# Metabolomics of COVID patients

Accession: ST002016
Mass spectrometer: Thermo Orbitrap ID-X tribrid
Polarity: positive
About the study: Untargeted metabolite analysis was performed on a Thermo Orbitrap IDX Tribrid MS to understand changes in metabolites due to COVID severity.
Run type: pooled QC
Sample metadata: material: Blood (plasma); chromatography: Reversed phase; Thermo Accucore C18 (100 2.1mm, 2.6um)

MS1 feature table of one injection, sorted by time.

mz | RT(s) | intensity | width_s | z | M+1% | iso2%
195.0739 | 691 | 1.9e5 | 8 | - | - | -
625.9553 | 691 | 6.1e5 | 3 | 2 | 51 | -
370.3000 | 691 | 5.3e5 | 5 | - | - | -
343.3113 | 691 | 4.5e5 | 7 | - | - | -
380.2852 | 691 | 2.7e5 | 7 | - | - | -
269.1360 | 691 | 2.6e5 | 17 | - | - | -
447.2607 | 691 | 2.5e5 | 9 | - | - | -
527.3128 | 691 | 2.4e5 | 3 | 2 | 51 | -
327.1415 | 691 | 2.3e5 | 20 | - | - | -
268.2715 | 691 | 2.0e5 | 9 | - | - | -
285.2787 | 691 | 1.9e5 | 7 | - | - | -
365.1930 | 691 | 1.9e5 | 5 | - | - | -
267.1203 | 692 | 4.9e5 | 51 | - | - | -
325.1622 | 692 | 3.4e5 | 28 | - | - | -
801.5752 | 692 | 2.0e5 | 8 | - | - | -
357.1883 | 692 | 1.9e5 | 20 | - | - | -
369.1882 | 692 | 1.9e5 | 13 | - | - | -
399.2692 | 692 | 1.9e5 | 8 | - | - | -
97.1014 | 692 | 1.8e5 | 9 | - | - | -
566.9307 | 692 | 1.6e5 | 7 | - | - | -
116.9482 | 692 | 1.3e6 | 14 | - | - | -
346.0093 | 692 | 9.1e5 | 32 | - | - | -
295.1517 | 692 | 3.4e5 | 28 | - | - | -
173.5365 | 692 | 3.3e5 | 17 | - | - | -
285.1309 | 692 | 3.2e5 | 24 | - | - | -
260.6391 | 692 | 3.1e5 | 7 | - | - | -
341.1570 | 692 | 2.7e5 | 30 | - | - | -
285.0945 | 692 | 2.0e5 | 10 | - | - | -
504.3060 | 692 | 1.9e5 | 6 | - | - | -
429.2878 | 693 | 3.4e5 | 11 | - | - | -
445.2740 | 693 | 3.0e5 | 11 | - | - | -
225.1097 | 693 | 2.7e5 | 16 | - | - | -
367.1725 | 693 | 2.2e5 | 16 | - | - | -
184.0732 | 693 | 2.1e5 | 5 | - | - | -
241.1046 | 693 | 1.6e5 | 15 | - | - | -
446.8010 | 694 | 1.8e6 | 5 | 2 | 56 | -
119.0190 | 694 | 1.3e6 | 3 | - | - | -
438.8122 | 694 | 5.3e5 | 5 | 2 | 60 | -
75.0443 | 694 | 2.8e5 | 79 | - | - | -
508.3397 | 694 | 2.6e5 | 6 | - | - | -
317.1206 | 694 | 2.6e5 | 6 | - | - | -
455.7874 | 694 | 2.2e5 | 5 | - | - | -
293.1360 | 694 | 2.1e5 | 15 | - | - | -
229.1410 | 694 | 1.6e5 | 4 | - | - | -
70.9806 | 695 | 1.7e6 | 2 | - | - | -
391.2842 | 695 | 1.6e6 | 6 | 1 | 35 | -
450.3577 | 695 | 1.4e6 | 5 | 1 | 30 | -
163.0390 | 695 | 1.9e5 | 9 | - | - | -
771.5740 | 695 | 1.8e5 | 4 | - | - | -
471.8090 | 695 | 1.7e5 | 4 | - | - | -
240.0996 | 695 | 1.9e5 | 7 | - | - | -
522.3555 | 696 | 1.6e6 | 7 | 1 | 35 | -
546.3556 | 696 | 9.7e5 | 7 | 1 | 32 | -
101.0963 | 696 | 9.1e5 | 8 | - | - | -
266.6392 | 696 | 1.6e5 | 10 | - | - | -
106.9639 | 697 | 1.4e6 | 14 | - | - | -
292.6550 | 697 | 9.3e5 | 6 | - | - | -
103.0068 | 697 | 2.6e5 | 12 | - | - | -
393.2976 | 697 | 2.1e5 | 7 | - | - | -
170.9779 | 697 | 1.6e5 | 124 | - | - | -
280.6549 | 697 | 1.0e6 | 6 | 2 | 32 | -
284.6662 | 697 | 2.0e5 | 7 | 2 | 57 | -
177.0870 | 698 | 9.3e5 | 137 | - | - | -
272.6661 | 698 | 3.2e5 | 6 | 2 | 41 | -
308.1721 | 698 | 2.0e5 | 13 | - | - | -
122.0965 | 699 | 3.0e5 | 23 | - | - | -
277.0054 | 699 | 2.0e5 | 10 | - | - | -
119.0190 | 700 | 1.8e6 | 11 | - | - | -
293.1567 | 700 | 2.5e5 | 6 | - | - | -
216.9112 | 700 | 2.5e5 | 9 | - | - | -
70.9807 | 700 | 1.7e6 | 8 | - | - | -
132.9583 | 700 | 6.5e5 | 153 | - | - | -
258.9948 | 700 | 5.4e5 | 13 | - | - | -
275.0436 | 700 | 2.7e5 | 8 | - | - | -
336.3262 | 700 | 2.4e5 | 6 | - | - | -
307.1687 | 701 | 1.2e6 | 13 | - | - | -
409.2924 | 701 | 2.7e5 | 6 | - | - | -
291.0212 | 701 | 2.6e5 | 12 | - | - | -
86.9559 | 701 | 1.7e5 | 4 | - | - | -
106.9639 | 702 | 1.5e6 | 8 | - | - | -
120.1020 | 702 | 1.2e6 | 8 | - | - | -
73.0650 | 702 | 1.1e6 | 47 | - | - | -
232.9856 | 702 | 4.5e5 | 11 | - | - | -
288.0041 | 702 | 2.8e5 | 10 | - | - | -
390.0747 | 702 | 1.8e5 | 6 | - | - | -
219.1744 | 702 | 1.7e5 | 7 | - | - | -
367.9912 | 702 | 2.5e5 | 13 | - | - | -
130.9651 | 702 | 1.8e5 | 3 | - | - | -
169.0859 | 703 | 2.9e5 | 15 | - | - | -
432.7945 | 705 | 2.3e5 | 15 | - | - | -
301.6344 | 705 | 2.0e5 | 6 | - | - | -
499.3482 | 706 | 6.0e5 | 9 | - | - | -
496.3569 | 706 | 4.2e5 | 7 | - | - | -
508.8265 | 706 | 2.8e5 | 4 | - | - | -
534.2955 | 706 | 2.6e5 | 7 | - | - | -
183.1015 | 706 | 2.1e5 | 16 | - | - | -
278.6674 | 706 | 1.8e5 | 14 | - | - | -
517.3099 | 706 | 1.7e5 | 6 | - | - | -
297.6631 | 706 | 1.6e5 | 14 | - | - | -
259.6580 | 707 | 1.9e6 | 9 | 2 | 33 | -
277.6310 | 707 | 1.0e6 | 10 | 2 | 39 | -
101.0962 | 707 | 9.5e5 | 8 | - | - | -
269.6433 | 707 | 3.8e5 | 10 | 2 | 39 | -
269.6620 | 707 | 2.4e5 | 10 | 2 | 41 | -
523.2996 | 707 | 2.3e5 | 5 | - | - | -
598.2650 | 707 | 1.7e5 | 6 | - | - | -
277.1716 | 707 | 1.5e5 | 6 | - | - | -
268.6634 | 707 | 1.7e6 | 10 | 2 | 37 | -
277.6687 | 707 | 1.0e6 | 9 | - | - | -
580.2919 | 707 | 2.5e5 | 12 | - | - | -
291.6184 | 707 | 2.4e5 | 6 | - | - | -
524.2996 | 708 | 1.3e6 | 6 | 2 | 53 | -
275.6331 | 708 | 5.8e5 | 7 | 2 | 31 | -
283.6599 | 708 | 3.6e5 | 5 | - | - | -
286.6363 | 708 | 3.3e5 | 9 | 2 | 40 | -
260.6567 | 708 | 2.7e5 | 6 | - | - | -
124.0859 | 708 | 2.3e5 | 7 | - | - | -
124.0846 | 708 | 2.2e5 | 7 | - | - | -
285.6387 | 708 | 8.5e5 | 9 | 2 | 36 | -
285.6753 | 708 | 3.3e5 | 7 | 2 | 44 | -
275.1347 | 708 | 3.1e5 | 6 | - | - | -
294.6439 | 708 | 2.1e5 | 12 | - | - | -
537.3075 | 708 | 1.8e5 | 8 | - | - | -
478.3295 | 708 | 1.7e5 | 6 | - | - | -
87.0818 | 708 | 1.5e5 | 6 | - | - | -
991.6721 | 709 | 2.1e5 | 5 | - | - | -
439.8023 | 709 | 2.1e5 | 18 | - | - | -
526.8057 | 709 | 2.0e5 | 10 | - | - | -
762.9791 | 709 | 1.7e5 | 5 | - | - | -
277.1539 | 709 | 1.4e6 | 10 | - | - | -
433.2960 | 709 | 2.1e5 | 9 | - | - | -
282.1727 | 709 | 1.6e5 | 6 | - | - | -
278.6486 | 709 | 1.6e5 | 8 | - | - | -
520.3290 | 710 | 5.3e5 | 10 | 1 | 28 | -
276.6699 | 710 | 3.4e5 | 7 | - | - | -
278.1700 | 710 | 3.3e5 | 11 | - | - | -
290.6389 | 710 | 2.2e5 | 8 | - | - | -
370.2565 | 710 | 1.6e5 | 11 | - | - | -
119.0190 | 710 | 1.5e6 | 6 | - | - | -
544.3374 | 710 | 1.3e6 | 9 | - | - | -
528.3209 | 710 | 1.1e6 | 6 | 2 | 68 | -
281.6713 | 710 | 2.7e5 | 10 | - | - | -
101.0962 | 711 | 1.0e6 | 10 | - | - | -
70.9806 | 712 | 1.0e6 | 3 | - | - | -
272.6660 | 712 | 9.6e5 | 9 | 2 | 42 | -
104.1071 | 712 | 7.1e5 | 14 | - | - | -
289.6411 | 712 | 5.8e5 | 9 | 2 | 40 | -
289.6601 | 712 | 4.5e5 | 6 | 2 | 24 | -
158.1539 | 712 | 3.0e5 | 20 | - | - | -
520.8336 | 712 | 2.5e5 | 9 | 1 | 49 | -
309.6233 | 712 | 2.5e5 | 11 | - | - | -
173.5366 | 712 | 2.0e5 | 10 | - | - | -
395.3130 | 712 | 1.9e5 | 5 | - | - | -
106.9639 | 712 | 1.2e6 | 4 | - | - | -
545.3408 | 713 | 3.9e5 | 10 | - | - | -
541.3286 | 713 | 1.6e5 | 6 | - | - | -
120.1020 | 713 | 1.2e6 | 10 | - | - | -
431.8132 | 713 | 1.5e5 | 5 | - | - | -
183.1014 | 714 | 2.2e5 | 4 | - | - | -
70.9806 | 716 | 1.3e6 | 10 | - | - | -
116.9482 | 716 | 1.2e6 | 12 | - | - | -
91.9566 | 716 | 2.4e5 | 105 | - | - | -
379.3002 | 717 | 1.6e5 | 22 | - | - | -
183.1013 | 718 | 1.7e5 | 4 | - | - | -
395.2951 | 718 | 2.0e5 | 21 | - | - | -
120.1020 | 720 | 1.4e6 | 9 | - | - | -
409.3108 | 720 | 1.9e5 | 26 | - | - | -
106.9639 | 720 | 1.4e6 | 3 | - | - | -
103.0060 | 720 | 1.1e6 | 4 | - | - | -
391.0735 | 720 | 1.8e5 | 20 | - | - | -
99.0919 | 720 | 1.7e5 | 19 | - | - | -
102.0551 | 721 | 2.7e5 | 82 | - | - | -
259.6494 | 721 | 2.0e5 | 9 | - | - | -
158.0964 | 721 | 2.4e5 | 133 | - | - | -
118.9638 | 723 | 1.0e6 | 13 | - | - | -
480.3449 | 723 | 7.4e5 | 9 | 1 | 24 | -
381.3160 | 723 | 1.8e5 | 12 | - | - | -
139.0752 | 723 | 1.6e5 | 8 | - | - | -
317.1208 | 724 | 1.8e5 | 28 | - | - | -
251.0891 | 725 | 1.8e5 | 8 | - | - | -
409.7827 | 725 | 3.5e5 | 7 | 2 | 41 | -
295.1518 | 725 | 3.3e5 | 108 | - | - | -
341.1984 | 725 | 3.3e5 | 6 | - | - | -
354.3367 | 725 | 2.7e5 | 5 | - | - | -
341.1570 | 725 | 2.6e5 | 133 | - | - | -
389.3112 | 725 | 2.4e5 | 7 | - | - | -
381.1883 | 725 | 2.2e5 | 59 | - | - | -
390.5748 | 725 | 2.2e5 | 13 | 1 | 43 | -
130.0499 | 725 | 1.5e5 | 6 | - | - | -
371.3005 | 726 | 9.2e5 | 6 | 1 | 27 | -
355.2519 | 726 | 5.1e5 | 6 | 1 | 29 | -
148.0968 | 726 | 3.9e5 | 136 | - | - | -
185.1148 | 726 | 3.9e5 | 42 | - | - | -
209.0785 | 726 | 3.8e5 | 134 | - | - | -
269.1361 | 726 | 2.9e5 | 134 | - | - | -
367.1726 | 726 | 2.3e5 | 28 | - | - | -
309.1310 | 726 | 2.3e5 | 14 | - | - | -
397.3107 | 726 | 1.9e5 | 19 | - | - | -
237.1461 | 726 | 1.9e5 | 15 | - | - | -
139.0753 | 726 | 1.7e5 | 12 | - | - | -
